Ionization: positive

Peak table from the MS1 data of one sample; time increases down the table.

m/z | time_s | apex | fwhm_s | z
100.013 | 715 | 1.5e1 | 13 | -
140.995 | 715 | 2.3e1 | 7 | -
355.164 | 715 | 2.0e0 | 5 | -
423.344 | 716 | 2.4e1 | 6 | -
145.957 | 716 | 2.1e1 | 4 | -
209.038 | 716 | 3.0e0 | 4 | -
461.287 | 716 | 2.0e0 | 3 | -
128.956 | 716 | 2.8e1 | 16 | -
455.382 | 716 | 8.1e0 | 3 | -
102.094 | 716 | 5.1e0 | 6 | -
122.971 | 716 | 3.0e0 | 5 | -
112.489 | 716 | 2.0e0 | 3 | -
144.982 | 717 | 9.1e0 | 3 | -
577.396 | 717 | 5.1e0 | 5 | -
410.357 | 717 | 3.5e1 | 7 | -
140.999 | 717 | 2.5e1 | 5 | -
291.260 | 718 | 1.9e1 | 8 | -
159.972 | 718 | 6.1e0 | 4 | -
165.984 | 718 | 1.6e1 | 7 | -
371.277 | 718 | 1.0e1 | 4 | -
154.960 | 718 | 7.9e0 | 6 | -
424.852 | 718 | 2.0e0 | 4 | -
101.009 | 719 | 6.1e0 | 8 | -
139.460 | 719 | 2.0e0 | 5 | -
579.299 | 719 | 2.0e1 | 6 | -
327.260 | 719 | 5.1e0 | 3 | -
153.956 | 719 | 5.1e0 | 3 | -
231.952 | 719 | 3.0e0 | 5 | -
184.990 | 720 | 3.7e1 | 11 | -
111.976 | 720 | 1.0e1 | 5 | -
101.014 | 720 | 7.7e0 | 8 | -
560.195 | 720 | 6.1e0 | 4 | -
282.220 | 720 | 3.0e0 | 5 | -
102.037 | 720 | 3.0e0 | 3 | -
505.297 | 720 | 2.0e0 | 3 | -
112.751 | 720 | 2.0e0 | 4 | -
322.291 | 721 | 1.1e1 | 6 | -
124.959 | 721 | 7.5e0 | 7 | -
102.504 | 721 | 4.1e0 | 5 | -
102.128 | 722 | 6.1e0 | 4 | -
